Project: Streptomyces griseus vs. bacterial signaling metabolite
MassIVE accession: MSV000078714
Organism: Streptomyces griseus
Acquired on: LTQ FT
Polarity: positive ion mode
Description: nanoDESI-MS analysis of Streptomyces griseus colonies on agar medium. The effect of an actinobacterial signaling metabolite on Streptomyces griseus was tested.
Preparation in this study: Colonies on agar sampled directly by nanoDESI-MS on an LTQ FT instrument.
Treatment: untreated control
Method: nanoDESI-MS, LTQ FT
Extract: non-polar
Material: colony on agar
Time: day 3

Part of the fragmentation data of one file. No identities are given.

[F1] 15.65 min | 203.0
strong (>30%): 69.9 112.9 143.0 185.0
medium (5-30%): 86.0 116.0 132.0 147.0 156.0 157.0 159.0 168.0 173.9 175.0 176.0 184.0 186.1
weak (<5%): 119.0 130.0 158.0 161.1 162.1 173.1

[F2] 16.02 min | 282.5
strong (>30%): 192.0 247.2 250.2 265.1
medium (5-30%): 135.1 142.1 170.1 192.7 248.3 251.3 264.1 266.2 273.0
weak (<5%): 95.0 109.1 123.0 136.9 151.1 156.1 163.1 177.1 184.1 198.2 273.5

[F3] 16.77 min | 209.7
strong (>30%): 124.9 181.0
medium (5-30%): 69.8 84.0 152.9 163.9 165.9 167.0 182.1 191.0 192.0
weak (<5%): 112.0 126.1 148.9 163.2 165.1 193.1

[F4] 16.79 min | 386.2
strong (>30%): 202.9 204.1 205.0 367.1 368.1 369.2
medium (5-30%): 215.1 249.1 253.1 254.2 268.1 270.2 272.2 286.1 287.2 295.1 296.4 325.0 326.1 339.1 340.2 341.2 342.2 370.2 376.6 377.4
weak (<5%): 288.3 323.1

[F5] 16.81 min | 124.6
strong (>30%): 69.8
medium (5-30%): 82.0 95.9 97.0 107.0
weak (<5%): 82.9 95.1 106.0

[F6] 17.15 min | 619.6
strong (>30%): 282.2 338.3
medium (5-30%): 506.2 600.4 601.3 602.3
weak (<5%): 303.3 321.2 379.2 391.3

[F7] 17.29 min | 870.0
strong (>30%): 338.3
medium (5-30%): 339.4 419.1 474.7 475.2 851.4
weak (<5%): 303.4 321.5 476.1 852.4

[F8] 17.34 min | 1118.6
strong (>30%): 1010.1 1051.8 1052.7 1060.4
medium (5-30%): 975.9 985.5 988.1 991.5 1002.1 1002.9 1010.9 1038.5 1039.5 1043.1 1043.8 1046.1 1046.7 1047.3 1048.0 1061.0 1061.5 1062.1 1068.9 1096.6 1100.0 1100.6 1101.4
weak (<5%): 1096.1

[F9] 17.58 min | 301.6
strong (>30%): 245.0 256.2 283.2 284.2
medium (5-30%): 155.1 186.1 255.2 273.3 285.0 291.5
weak (<5%): 241.0

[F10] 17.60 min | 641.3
strong (>30%): 623.2 624.3
medium (5-30%): 396.2 513.5 526.2 595.4 598.4 622.3
weak (<5%): 527.0

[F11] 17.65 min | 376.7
strong (>30%): 261.1 358.3 359.3
medium (5-30%): 229.2 245.1 262.1 273.1 345.3 360.2
weak (<5%): 244.0 249.1 357.2 368.6

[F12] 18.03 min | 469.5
strong (>30%): 338.4 353.2 450.3 451.3 452.1
medium (5-30%): 294.3 303.0 322.2 324.3 354.2 355.2 364.2 371.5 425.2 426.3 433.3 453.1 459.8
weak (<5%): 199.0 227.2 312.2 327.3 340.0 407.4 422.0

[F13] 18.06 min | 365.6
strong (>30%): 155.9 203.0 264.1 348.1
medium (5-30%): 185.0 243.0 249.1 250.1 251.0 268.2 275.1 305.1 320.2 322.3 346.2 347.2 349.2
weak (<5%): 110.0 157.0 204.0 237.0 269.1 276.0 306.0 319.1 321.3 331.4

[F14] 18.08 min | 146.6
strong (>30%): 117.9 129.9
medium (5-30%): 105.0 118.9 128.9

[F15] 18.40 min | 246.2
strong (>30%): 181.1 217.1 227.0 228.1 229.1
medium (5-30%): 85.9 119.9 129.0 133.0 147.0 148.0 199.1 200.1 201.1 218.2 219.1
weak (<5%): 115.9 132.1 171.0 182.1 202.1 203.1 215.0

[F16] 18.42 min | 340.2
strong (>30%): 304.2 322.2
medium (5-30%): 244.1 321.1 323.1
weak (<5%): 170.0 210.1 212.2 213.2 226.2 227.1 241.3 255.3 269.3 283.3 324.2

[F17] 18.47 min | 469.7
strong (>30%): 338.3 451.3 452.3
medium (5-30%): 270.2 289.1 322.1 323.1 324.3 339.3 340.1 354.2 355.1 424.4 425.3 426.4 434.4 447.9 450.3 453.2 459.9 460.8
weak (<5%): 230.1 356.4

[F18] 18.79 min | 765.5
strong (>30%): 746.3 747.2
medium (5-30%): 354.3 421.2 512.2 589.4 639.8 640.4 641.3 659.5 668.6 691.0 696.8 698.0 699.8 700.4 721.4 734.4 739.3 742.9 743.4 748.4 751.2
weak (<5%): 650.3 669.3 675.3 740.5 755.8

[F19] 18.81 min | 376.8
strong (>30%): 260.9 358.1
medium (5-30%): 229.2 231.1 245.1 262.1 357.2 359.2 360.2
weak (<5%): 132.0 196.1 247.2 260.2 279.1 366.7

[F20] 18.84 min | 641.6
strong (>30%): 622.4 623.3 624.3
medium (5-30%): 327.1 360.4 396.3 472.3 495.5 509.2 513.2 514.2 526.3 527.3 543.4 545.2 576.2 596.3 597.4 625.2
weak (<5%): 283.2 461.2 477.2 494.3 528.2 544.2 577.0 598.3 610.0

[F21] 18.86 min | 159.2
strong (>30%): 112.0
medium (5-30%): 70.0 113.0 115.0 115.9 130.0 131.0 132.1 141.0 142.0
weak (<5%): 113.9 117.0 143.0

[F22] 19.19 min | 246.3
strong (>30%): 180.9 217.0 227.0 228.0 229.1
medium (5-30%): 86.0 116.0 120.0 129.1 132.9 147.1 148.0 182.1 199.2 200.0 201.0 204.1 218.1 219.1 230.1
weak (<5%): 84.0 171.1 175.1 185.1 186.1 202.1 203.0

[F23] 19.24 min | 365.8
strong (>30%): 203.0 264.1
medium (5-30%): 156.0 204.0 251.2 268.1 269.2 275.1 305.1 347.1 348.2
weak (<5%): 185.0 306.0 349.3

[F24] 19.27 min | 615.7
strong (>30%): 247.1 557.2 597.3 598.2
medium (5-30%): 248.1 351.3 358.2 369.1 370.2 376.2 466.3 484.2 499.3 500.2 501.3 518.4 519.3 558.2 571.3 580.3 583.3 596.4 599.3
weak (<5%): 240.1 352.1 483.2 572.3 581.4

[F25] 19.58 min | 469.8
strong (>30%): 338.3 451.2 452.2
medium (5-30%): 290.0 322.1 324.1 354.2 355.2 356.2 409.2 425.3 426.3 433.2 434.3 438.3 441.3 453.3 460.0 460.5
weak (<5%): 289.2 357.0 370.2 437.2

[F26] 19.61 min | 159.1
strong (>30%): 111.9
medium (5-30%): 70.0 113.0 115.0 116.0 118.0 130.0 131.0 132.0 140.8 142.0 143.0
weak (<5%): 98.9 114.0 116.9

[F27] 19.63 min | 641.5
strong (>30%): 513.3 622.3 623.2 624.3
medium (5-30%): 327.3 413.3 453.2 495.3 510.2 511.3 525.2 526.3 527.3 544.3 576.5 580.3 581.4 596.4 597.0 598.2 611.4 625.2
weak (<5%): 412.2 543.4 545.3 570.3 604.3

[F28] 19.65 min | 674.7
strong (>30%): 572.3 611.3 629.3 655.2 656.2 657.2 658.3
medium (5-30%): 226.1 338.3 430.3 465.3 472.3 493.2 504.2 527.5 528.4 542.3 555.5 557.2 558.3 560.2 573.2 574.4 612.4 613.3 630.2 631.1 639.4

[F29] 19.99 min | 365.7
strong (>30%): 202.9 264.0
medium (5-30%): 204.1 251.1 268.2 269.2 275.1 305.1 347.1 348.2 349.2
weak (<5%): 156.0 185.0 250.2 306.2 320.3 321.2 357.2

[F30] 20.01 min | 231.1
strong (>30%): 86.0 184.0 212.0 213.0
medium (5-30%): 69.9 70.9 71.9 115.0 116.0 117.0 133.0 141.0 159.1 185.1 186.1 188.2 202.1 203.1 214.1 215.1
weak (<5%): 170.1 182.1 187.1 194.1
